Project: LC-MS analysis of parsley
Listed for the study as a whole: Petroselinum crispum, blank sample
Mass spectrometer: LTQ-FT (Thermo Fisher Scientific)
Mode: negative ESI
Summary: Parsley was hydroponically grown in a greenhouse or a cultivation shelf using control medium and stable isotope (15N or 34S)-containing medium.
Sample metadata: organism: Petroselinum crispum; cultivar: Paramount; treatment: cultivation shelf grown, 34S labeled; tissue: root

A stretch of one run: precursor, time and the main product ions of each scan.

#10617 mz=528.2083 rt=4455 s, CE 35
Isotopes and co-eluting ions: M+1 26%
m/e,Intensity
519.438,48
512.557,39
510.147,19
509.331,36
501.058,22
491.882,39
485.490,21
465.045,70
457.023,14
433.108,15
396.040,11
372.920,100
366.314,15
362.302,21
355.147,13
351.277,26
196.079,15
175.031,20

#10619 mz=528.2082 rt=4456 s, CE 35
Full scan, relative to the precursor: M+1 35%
m/e,Intensity
510.485,40
498.158,14
491.831,44
485.344,16
469.496,30
440.513,42
424.513,46
422.177,30
389.964,13
387.433,18
371.133,42
364.168,30
348.049,14
302.188,16
297.043,14
272.094,12
235.227,14
175.033,100

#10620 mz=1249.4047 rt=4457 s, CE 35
m/e,Intensity
1129.390,12
1125.373,11
1111.369,90
1110.577,25
1085.397,100
1084.740,11
1083.392,33
1079.378,12
1053.349,7
991.449,45
990.694,11
973.349,6
961.497,11
947.370,57
929.301,6
921.337,16
809.107,9
783.310,7

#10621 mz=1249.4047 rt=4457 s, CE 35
m/e,Intensity
1205.295,12
1129.562,8
1126.446,12
1125.312,12
1112.373,52
1111.340,81
1093.246,7
1086.374,58
1085.365,100
1084.542,25
1083.369,23
1079.344,7
992.319,24
991.335,42
948.354,22
947.327,46
921.399,7
903.322,7

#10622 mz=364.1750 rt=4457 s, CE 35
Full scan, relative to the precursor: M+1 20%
m/e,Intensity
347.297,27
329.303,100
327.823,6
323.311,6
322.195,10
321.293,31
317.218,54
316.317,13
299.304,8
285.156,44
275.322,10
274.288,21
273.135,10
247.101,6
174.981,11
174.073,17
146.859,15
145.886,7

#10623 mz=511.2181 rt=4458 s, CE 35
m/e,Intensity
496.388,15
494.389,9
493.288,37
483.288,6
475.102,6
467.311,13
465.373,100
463.258,11
447.970,8
421.262,21
391.161,7
357.044,7
341.189,14
328.297,12
225.139,11
223.054,19
221.796,18
217.168,15

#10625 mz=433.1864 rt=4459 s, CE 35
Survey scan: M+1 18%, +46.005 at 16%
m/e,Intensity
415.258,100
405.034,15
401.352,18
389.306,51
387.135,66
374.138,17
373.064,49
371.329,42
365.185,21
329.281,41
314.798,21
313.160,14
307.286,18
289.128,21
279.184,15
271.210,14
261.211,18
152.967,18

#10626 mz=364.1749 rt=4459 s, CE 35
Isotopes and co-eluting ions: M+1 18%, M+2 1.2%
m/e,Intensity
347.013,26
329.276,100
322.261,12
321.352,16
317.290,45
311.248,6
303.197,20
286.344,7
285.300,30
277.203,8
274.181,6
260.293,7
242.195,6
237.052,8
190.015,11
174.095,6
162.011,12
146.125,19

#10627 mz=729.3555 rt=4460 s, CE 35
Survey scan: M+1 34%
m/e,Intensity
714.201,24
711.489,65
710.794,100
693.770,44
683.267,19
665.531,21
663.992,34
657.144,36
655.472,55
638.817,31
608.774,19
606.658,48
603.244,47
583.106,25
533.484,24
453.407,28
396.083,59
224.902,30

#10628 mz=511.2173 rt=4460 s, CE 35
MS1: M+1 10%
m/e,Intensity
493.265,29
469.368,15
466.712,35
465.169,100
457.090,15
451.056,16
449.298,15
448.397,13
433.410,13
430.124,14
424.412,11
382.299,32
341.148,10
334.704,19
277.336,12
223.007,41
221.836,71
177.844,42

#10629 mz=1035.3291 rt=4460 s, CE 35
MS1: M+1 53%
m/e,Intensity
958.993,2
903.272,3
877.325,3
859.332,100
843.248,2
841.360,35
827.418,5
741.273,4
727.361,83
713.509,6
704.637,1
683.398,7
679.228,10
651.382,4
533.282,3
527.460,2
501.204,7
341.191,2

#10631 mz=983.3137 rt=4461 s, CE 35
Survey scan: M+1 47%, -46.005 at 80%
m/e,Intensity
965.222,100
947.305,15
939.475,20
938.684,18
937.948,17
906.166,13
881.420,12
870.397,11
845.407,85
844.211,50
789.113,11
714.688,16
669.060,20
585.591,13
487.202,10
417.992,22
398.232,10
379.412,14

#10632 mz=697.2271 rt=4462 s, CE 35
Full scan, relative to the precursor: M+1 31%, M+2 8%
m/e,Intensity
679.315,8
653.130,12
651.334,6
573.586,6
551.425,24
537.380,7
521.351,74
501.266,100
457.240,8
417.277,13
395.302,19
341.161,27
325.196,8
323.280,8
311.080,7
297.247,15
279.214,7
256.131,8

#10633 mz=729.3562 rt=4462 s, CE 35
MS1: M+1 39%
m/e,Intensity
711.502,73
697.433,51
687.231,34
685.570,44
684.782,43
680.385,37
655.561,31
653.722,100
617.123,39
599.942,74
583.212,30
553.990,33
533.191,38
451.251,34
450.221,67
432.344,70
302.274,38
220.931,43

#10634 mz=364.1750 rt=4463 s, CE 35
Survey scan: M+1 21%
m/e,Intensity
347.231,53
337.293,11
329.278,100
321.243,22
317.284,80
303.319,41
286.204,25
285.172,31
277.220,24
275.293,12
274.190,22
259.220,24
251.040,12
235.086,14
198.243,14
174.019,20
145.980,22
121.911,14

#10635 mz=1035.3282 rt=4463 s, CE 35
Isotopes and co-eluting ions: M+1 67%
m/e,Intensity
873.269,2
859.228,100
841.247,25
827.486,5
790.284,2
727.320,69
713.329,8
683.188,3
679.271,7
665.214,6
647.555,2
633.395,2
551.361,4
533.199,3
519.384,2
501.101,2
371.317,3
307.176,9

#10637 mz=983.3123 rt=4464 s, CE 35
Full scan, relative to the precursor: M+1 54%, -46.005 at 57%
m/e,Intensity
976.326,100
965.377,70
947.693,33
947.090,27
939.185,38
903.426,32
902.598,20
885.570,15
881.184,26
877.027,15
845.331,70
844.310,40
805.230,61
791.156,25
741.791,53
651.973,13
596.507,34
370.043,13

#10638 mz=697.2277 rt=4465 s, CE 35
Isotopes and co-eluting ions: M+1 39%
m/e,Intensity
679.288,11
653.435,7
612.988,3
551.114,9
521.206,78
519.141,6
515.458,5
503.439,5
501.203,100
489.216,4
457.326,8
415.163,4
409.186,4
395.263,22
351.108,5
341.246,7
311.188,7
297.329,4

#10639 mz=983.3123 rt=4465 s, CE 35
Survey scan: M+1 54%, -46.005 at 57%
m/e,Intensity
968.571,25
967.622,57
965.620,77
962.116,44
941.011,79
939.253,56
937.975,37
904.708,100
846.604,36
802.522,47
788.651,31
766.134,38
734.570,34
678.013,63
620.227,43
606.506,27
533.130,69
502.368,48

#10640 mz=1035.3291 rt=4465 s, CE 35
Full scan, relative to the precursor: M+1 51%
m/e,Intensity
990.861,3
937.244,4
873.234,3
859.303,100
841.456,43
840.854,3
827.331,6
741.288,3
727.411,80
726.800,12
713.333,5
683.458,4
679.299,8
503.172,2
501.525,3
500.913,2
371.205,4
307.128,3

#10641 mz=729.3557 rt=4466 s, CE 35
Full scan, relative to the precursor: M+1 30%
m/e,Intensity
711.562,53
699.577,49
693.841,41
685.378,100
666.136,47
570.598,30
569.411,72
548.179,37
537.289,40
533.244,35
523.460,58
512.925,85
466.356,31
416.286,28
400.709,49
388.433,29
254.096,73
211.758,57

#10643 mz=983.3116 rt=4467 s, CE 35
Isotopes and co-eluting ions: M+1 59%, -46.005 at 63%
m/e,Intensity
954.028,47
938.796,100
932.560,76
907.327,69
892.477,73
863.371,41
849.166,34
839.681,39
819.463,57
815.545,36
807.238,52
651.354,59
639.057,53
620.189,44
539.024,41
519.340,51
474.230,37
447.751,57

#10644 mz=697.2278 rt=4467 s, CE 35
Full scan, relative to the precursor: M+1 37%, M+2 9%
m/e,Intensity
679.291,6
653.377,11
649.651,3
551.347,6
537.312,3
521.338,61
519.301,14
503.411,5
501.326,100
489.391,6
457.354,12
417.283,3
395.261,15
341.296,9
323.132,6
311.136,7
297.284,3
296.329,3

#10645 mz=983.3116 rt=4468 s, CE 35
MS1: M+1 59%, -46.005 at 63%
m/e,Intensity
965.567,88
948.374,28
939.386,37
916.031,35
907.584,52
866.654,22
860.611,54
850.021,49
846.387,100
818.343,42
808.637,23
803.651,38
802.227,74
759.218,53
672.069,62
588.106,26
558.860,37
340.118,20

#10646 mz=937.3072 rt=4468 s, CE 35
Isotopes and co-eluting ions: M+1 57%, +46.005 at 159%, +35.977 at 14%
m/e,Intensity
817.178,100
799.326,25
773.247,32
771.430,1
745.269,3
679.232,12
653.123,5
639.280,3
635.375,2
625.247,62
611.320,2
609.262,4
581.310,2
515.247,2
505.219,1
487.301,5
461.322,4
459.400,1

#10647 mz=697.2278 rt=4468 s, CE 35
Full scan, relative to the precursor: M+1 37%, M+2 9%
m/e,Intensity
680.332,10
679.370,7
653.309,12
551.240,15
522.214,35
521.313,57
520.496,11
519.138,18
502.333,53
501.199,100
490.261,8
489.331,12
457.391,9
396.142,8
395.178,26
341.204,24
323.154,8
308.217,10

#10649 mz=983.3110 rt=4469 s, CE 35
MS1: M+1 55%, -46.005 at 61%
m/e,Intensity
966.135,42
961.812,28
956.089,85
940.253,86
924.638,27
919.926,66
900.893,68
877.078,46
862.711,73
855.937,34
847.521,86
845.643,73
844.551,59
790.710,36
740.271,49
668.113,100
529.066,28
306.164,50

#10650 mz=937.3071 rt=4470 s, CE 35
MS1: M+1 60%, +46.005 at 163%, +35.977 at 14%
m/e,Intensity
817.200,100
799.275,20
773.239,30
771.389,2
745.299,3
679.252,11
653.167,5
639.252,2
635.290,2
625.273,61
611.449,2
609.361,4
581.394,1
515.204,3
489.218,1
487.239,3
461.209,5

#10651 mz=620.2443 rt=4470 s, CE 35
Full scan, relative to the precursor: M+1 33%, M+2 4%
m/e,Intensity
602.398,49
576.317,100
558.408,6
540.307,11
364.300,2

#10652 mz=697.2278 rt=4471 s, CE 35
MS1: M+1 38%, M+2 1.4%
m/e,Intensity
654.392,6
653.384,8
552.278,6
551.266,7
522.268,24
521.257,61
519.272,15
503.354,10
502.250,28
501.270,100
489.216,8
458.362,5
457.277,12
396.274,6
395.233,20
341.215,19
339.278,5
323.230,9

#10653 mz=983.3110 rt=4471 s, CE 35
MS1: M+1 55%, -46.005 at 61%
m/e,Intensity
971.474,39
968.113,25
957.994,60
953.295,74
941.135,100
933.657,42
923.570,52
922.494,38
915.895,47
853.394,29
847.326,75
814.450,19
805.304,35
711.429,58
694.026,19
681.374,31
605.087,72
469.533,58

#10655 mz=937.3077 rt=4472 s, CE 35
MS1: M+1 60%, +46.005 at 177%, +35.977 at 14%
m/e,Intensity
817.242,100
799.234,18
773.231,27
771.371,1
745.305,3
679.273,12
653.216,6
639.352,2
635.319,2
625.282,64
611.344,2
609.240,4
515.293,3
489.301,1
487.177,4
461.353,4
459.276,1
367.244,1

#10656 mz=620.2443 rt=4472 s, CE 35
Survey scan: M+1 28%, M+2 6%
m/e,Intensity
602.311,41
576.286,100
558.356,2
540.423,13
364.215,2

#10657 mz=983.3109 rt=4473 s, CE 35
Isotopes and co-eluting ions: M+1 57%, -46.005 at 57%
m/e,Intensity
948.653,34
943.865,59
941.032,83
939.385,49
923.842,51
886.207,29
865.448,31
843.057,40
823.483,36
807.935,100
804.622,38
693.118,31
668.024,66
657.622,84
541.469,36
486.117,30
478.114,35
404.965,33

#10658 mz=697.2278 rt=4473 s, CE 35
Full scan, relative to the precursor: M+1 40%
m/e,Intensity
654.380,7
653.313,16
551.197,6
522.383,20
521.259,55
520.496,10
519.242,11
502.335,40
501.208,100
489.287,6
457.289,11
395.204,18
351.330,6
341.357,8
340.739,13
339.176,9
311.193,7
297.037,6

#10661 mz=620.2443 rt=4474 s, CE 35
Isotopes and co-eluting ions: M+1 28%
m/e,Intensity
602.221,43
576.202,100
558.339,4
540.427,14
450.194,1
364.199,2

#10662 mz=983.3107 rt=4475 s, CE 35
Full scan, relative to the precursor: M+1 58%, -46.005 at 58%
m/e,Intensity
967.235,84
963.329,27
941.459,30
940.313,66
929.696,31
927.864,86
916.295,99
908.936,30
906.028,100
822.315,13
804.544,49
761.415,18
727.247,16
641.366,16
636.383,20
615.227,44
575.462,44
564.680,17

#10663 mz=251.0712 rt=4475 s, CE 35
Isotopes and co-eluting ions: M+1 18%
m/e,Intensity
234.997,7
233.090,28
224.045,17
223.200,82
222.119,35
209.216,21
208.111,97
207.103,100
193.210,12
190.993,5
181.007,8
178.085,7
148.997,10
146.013,7

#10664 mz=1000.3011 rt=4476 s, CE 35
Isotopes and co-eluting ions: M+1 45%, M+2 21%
m/e,Intensity
982.828,1
981.486,1
956.401,2
937.254,100
680.384,1

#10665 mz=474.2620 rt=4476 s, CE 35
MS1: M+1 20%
m/e,Intensity
430.185,2
277.285,100

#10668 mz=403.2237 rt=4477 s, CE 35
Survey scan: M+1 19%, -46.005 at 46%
m/e,Intensity
389.128,4
388.162,6
385.331,13
375.387,5
371.052,1
367.244,3
359.288,15
357.175,100
340.415,1
339.268,31
331.408,2
316.228,4
313.248,4
274.259,2
257.241,2
242.244,3
230.935,1
174.911,1

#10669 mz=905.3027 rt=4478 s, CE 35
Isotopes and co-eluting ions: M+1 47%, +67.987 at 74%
m/e,Intensity
887.323,100
875.349,64
868.859,1
861.216,2
860.214,2
843.218,1
699.361,1
693.384,2
681.563,1
533.538,2
531.306,2
515.314,3
353.285,9
339.353,2
325.297,1
295.158,2

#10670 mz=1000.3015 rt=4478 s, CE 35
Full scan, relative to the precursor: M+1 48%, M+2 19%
m/e,Intensity
982.270,3
964.166,1
937.362,100
843.418,1
670.337,1
621.440,1
465.066,2
289.946,1

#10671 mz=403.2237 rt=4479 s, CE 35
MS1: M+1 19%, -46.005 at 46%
m/e,Intensity
387.278,13
378.134,3
373.232,8
361.278,53
359.283,100
343.851,6
341.331,14
329.287,90
318.308,28
317.227,4
287.346,4
286.264,26
278.242,4
270.198,6
260.137,10
258.298,3
202.954,3
192.033,5

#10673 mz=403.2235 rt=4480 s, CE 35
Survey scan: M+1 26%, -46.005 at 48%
m/e,Intensity
385.687,6
384.980,5
358.393,1
357.238,100
343.091,1
341.392,1
339.408,23
335.052,1
315.187,2
207.116,1
201.059,3

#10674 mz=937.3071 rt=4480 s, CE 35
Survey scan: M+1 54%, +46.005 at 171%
m/e,Intensity
818.281,100
817.200,57
800.329,13
799.329,11
774.255,25
773.250,20
680.211,9
679.207,9
654.078,6
653.133,4
639.213,2
626.239,42
625.232,45
610.301,4
609.191,4
515.335,3
487.128,3
459.016,3

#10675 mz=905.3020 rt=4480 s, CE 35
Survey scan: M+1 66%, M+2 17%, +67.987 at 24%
m/e,Intensity
887.227,100
875.308,50
769.112,2
729.312,1
531.327,1
515.298,2
353.257,3

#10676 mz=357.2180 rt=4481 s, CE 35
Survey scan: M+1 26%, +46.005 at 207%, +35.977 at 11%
m/e,Intensity
341.272,5
340.264,100
339.274,93
323.284,3
322.338,3
314.268,29
313.110,3
312.225,13
298.346,9
296.226,13
286.291,4
232.229,3
231.123,8
205.169,12
188.023,90
187.132,4
186.071,5
160.098,6

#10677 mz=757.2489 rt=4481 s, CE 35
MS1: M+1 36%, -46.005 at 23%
m/e,Intensity
738.948,20
736.065,20
713.643,14
705.121,13
595.309,20
581.268,100
563.581,11
555.704,10
545.389,14
531.356,70
515.445,15
429.379,13
401.165,21
395.222,15
311.279,14
294.070,10
280.234,12
264.872,9

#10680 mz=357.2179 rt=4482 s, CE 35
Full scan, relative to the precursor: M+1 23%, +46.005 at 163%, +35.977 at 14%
m/e,Intensity
341.205,5
340.260,96
339.239,83
322.256,4
315.336,3
314.345,26
312.323,12
298.323,11
286.317,7
232.102,4
231.141,5
205.134,12
189.185,3
188.076,100
186.044,7
160.060,6
134.022,3
132.036,3

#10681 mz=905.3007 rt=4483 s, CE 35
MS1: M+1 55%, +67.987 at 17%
m/e,Intensity
887.250,100
875.239,55
729.302,1
711.392,2
699.401,1
681.142,1
531.118,2
515.354,4
353.099,3
323.045,1

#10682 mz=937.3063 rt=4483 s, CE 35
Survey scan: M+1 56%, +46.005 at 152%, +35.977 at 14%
m/e,Intensity
818.326,100
817.317,88
800.356,41
799.142,28
774.364,36
773.328,29
772.516,4
746.331,4
680.277,7
679.288,12
661.214,4
654.133,6
653.136,6
626.290,55
625.222,59
610.233,6
608.975,6
487.224,7

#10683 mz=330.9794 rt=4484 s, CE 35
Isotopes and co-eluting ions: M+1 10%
m/e,Intensity
315.295,6
313.299,100
312.307,23
311.013,3
290.912,3
289.226,2
287.021,10
284.954,17
271.283,4
270.319,2
269.131,6
259.204,4
234.943,6
185.931,2
180.951,12
178.101,18
176.974,3
148.981,3

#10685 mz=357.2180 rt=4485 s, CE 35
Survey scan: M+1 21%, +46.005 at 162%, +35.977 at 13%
m/e,Intensity
341.398,3
340.338,100
339.240,84
322.352,3
314.305,42
312.155,13
298.373,12
286.199,7
231.096,7
223.105,3
205.211,16
202.079,2
188.133,87
186.081,8
169.956,2
160.027,5
134.051,3
132.020,3

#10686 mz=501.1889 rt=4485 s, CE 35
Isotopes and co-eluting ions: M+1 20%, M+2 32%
m/e,Intensity
483.365,2
464.380,2
433.241,6
415.339,1
407.281,3
372.932,8
371.289,1
347.100,2
345.174,2
329.284,10
317.227,3
289.253,19
285.239,3
283.157,2
274.855,2
271.118,2
235.096,2
174.988,100

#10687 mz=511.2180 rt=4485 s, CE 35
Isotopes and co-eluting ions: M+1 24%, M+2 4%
m/e,Intensity
494.825,14
493.117,100
475.373,13
465.773,17
464.920,22
449.682,37
448.036,55
372.886,16
365.089,16
351.210,14
330.063,10
313.964,16
297.316,10
283.974,19
261.164,14
257.190,24
221.845,12
175.043,11

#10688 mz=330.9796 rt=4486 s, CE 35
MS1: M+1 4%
m/e,Intensity
315.360,4
313.342,100
312.244,17
311.114,2
303.183,3
298.263,2
295.020,3
287.254,5
286.086,4
285.161,8
270.188,2
267.233,2
255.139,3
251.023,2
234.971,4
181.025,9
178.097,18
176.990,3

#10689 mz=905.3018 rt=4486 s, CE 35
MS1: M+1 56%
m/e,Intensity
888.300,100
887.278,54
876.358,42
875.262,29
862.591,2
852.428,2
769.385,1
729.390,4
700.533,1
515.440,3
409.156,3
354.220,2
353.190,4
340.275,1
339.385,2

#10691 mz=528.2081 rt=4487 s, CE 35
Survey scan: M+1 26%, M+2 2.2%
m/e,Intensity
519.142,9
514.496,10
510.036,28
500.504,10
496.260,7
492.501,28
482.826,7
482.113,12
479.721,8
473.925,23
465.113,6
452.810,5
327.363,5
325.279,11
310.120,10
289.179,29
259.221,16
175.072,100

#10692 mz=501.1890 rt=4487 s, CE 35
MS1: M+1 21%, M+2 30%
m/e,Intensity
469.038,5
457.489,2
433.310,2
432.659,2
373.160,3
371.253,2
359.244,2
329.224,13
317.314,3
315.238,2
301.352,2
299.235,7
289.177,17
278.873,2
235.030,3
203.115,2
193.128,2
174.968,100

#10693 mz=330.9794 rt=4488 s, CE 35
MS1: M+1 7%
m/e,Intensity
313.372,100
312.221,20
311.158,6
302.283,2
286.179,7
285.026,13
271.235,2
258.027,5
246.138,3
234.958,14
203.878,3
202.939,4
181.020,21
179.031,5
178.100,34
169.175,2
141.931,2
118.862,2

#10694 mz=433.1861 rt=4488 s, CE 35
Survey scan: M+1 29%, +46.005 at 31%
m/e,Intensity
419.155,6
418.189,46
415.271,25
405.388,6
389.306,100
387.150,11
374.064,5
372.979,17
371.311,9
357.321,54
353.362,7
345.410,6
344.776,5
329.323,8
315.347,9
289.335,6
216.901,9
152.994,7

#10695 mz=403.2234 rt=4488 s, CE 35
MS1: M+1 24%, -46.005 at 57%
m/e,Intensity
386.138,1
385.250,12
375.947,1
370.299,1
361.283,1
360.319,12
359.312,1
358.260,100
356.129,1
342.250,8
340.398,8
331.267,4
317.240,7
311.180,4
276.279,2
139.917,1

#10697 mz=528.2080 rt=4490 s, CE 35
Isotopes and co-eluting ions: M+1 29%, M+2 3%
m/e,Intensity
511.160,23
496.571,9
492.200,11
484.424,25
460.139,23
438.229,18
432.721,28
428.133,9
415.179,6
405.440,5
400.161,5
375.340,5
372.067,14
371.130,13
362.816,11
299.156,7
279.051,5
175.029,100

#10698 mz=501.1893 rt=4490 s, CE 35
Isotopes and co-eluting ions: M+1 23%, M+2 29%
m/e,Intensity
469.200,1
465.267,1
447.258,1
433.182,3
389.302,2
373.243,6
347.148,1
329.268,12
317.284,2
315.296,1
311.353,2
301.300,3
299.330,6
289.245,25
283.290,2
271.242,4
251.152,2
174.967,100

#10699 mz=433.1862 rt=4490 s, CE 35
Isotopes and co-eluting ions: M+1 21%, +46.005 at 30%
m/e,Intensity
418.349,12
415.309,10
403.163,6
389.336,100
387.295,5
375.349,5
374.257,7
373.231,11
371.209,15
357.389,51
329.207,7
327.272,6
317.289,8
315.167,4
314.261,4
306.274,5
289.351,5
135.074,4

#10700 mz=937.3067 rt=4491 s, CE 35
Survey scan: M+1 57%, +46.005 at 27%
m/e,Intensity
921.857,4
906.319,5
905.482,5
818.213,100
817.247,86
800.294,61
799.321,60
774.346,47
773.416,36
772.376,6
680.283,8
679.344,10
653.231,10
636.446,7
635.449,12
626.316,49
625.192,53
610.274,4

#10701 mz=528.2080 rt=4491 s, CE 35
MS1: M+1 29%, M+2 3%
m/e,Intensity
511.468,27
510.621,14
494.605,14
483.319,21
473.284,8
441.127,36
419.217,19
413.324,42
402.216,15
369.760,14
362.858,10
360.126,9
311.252,8
303.363,9
231.989,13
217.040,9
176.181,10
175.056,100

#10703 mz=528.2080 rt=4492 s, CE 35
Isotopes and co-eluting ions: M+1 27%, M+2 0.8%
m/e,Intensity
496.044,18
492.540,8
460.145,5
457.177,7
433.345,5
432.440,6
429.518,6
399.376,11
373.032,8
355.276,4
329.381,6
328.226,7
289.258,10
271.304,6
253.871,7
232.843,8
217.144,6
175.069,100

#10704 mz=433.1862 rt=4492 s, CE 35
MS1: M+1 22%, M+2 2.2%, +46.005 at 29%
m/e,Intensity
418.287,14
415.389,17
403.163,4
389.383,100
374.434,12
373.453,8
371.249,6
357.301,52
343.342,5
341.225,3
333.228,7
317.280,6
306.284,5
289.289,7
278.993,3
260.979,3
219.140,4
158.956,4

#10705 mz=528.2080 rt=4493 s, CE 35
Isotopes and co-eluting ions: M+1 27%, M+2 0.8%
m/e,Intensity
511.275,78
508.284,12
497.428,11
493.374,30
485.468,24
466.413,15
442.995,12
439.211,15
433.471,37
411.316,15
377.123,10
367.200,10
290.026,14
288.808,14
202.222,29
184.865,10
175.839,23
175.051,100

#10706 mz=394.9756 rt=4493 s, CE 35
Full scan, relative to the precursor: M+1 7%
m/e,Intensity
331.025,100

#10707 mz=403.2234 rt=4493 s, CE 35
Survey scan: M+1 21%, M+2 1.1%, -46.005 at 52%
m/e,Intensity
375.866,4
372.406,9
368.096,9
363.046,5
360.399,40
358.251,100
348.049,3
340.307,9
339.422,3
333.372,2
326.270,4
316.997,9
311.014,2
278.043,4
270.308,4
240.099,7
234.209,3
228.172,3

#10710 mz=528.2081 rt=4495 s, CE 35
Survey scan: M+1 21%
m/e,Intensity
494.307,8
486.704,18
485.239,16
467.351,6
457.155,6
443.155,16
437.202,5
434.386,6
409.084,9
372.380,7
330.352,6
328.995,10
289.266,10
271.003,4
255.034,4
253.271,7
175.912,20
175.007,100
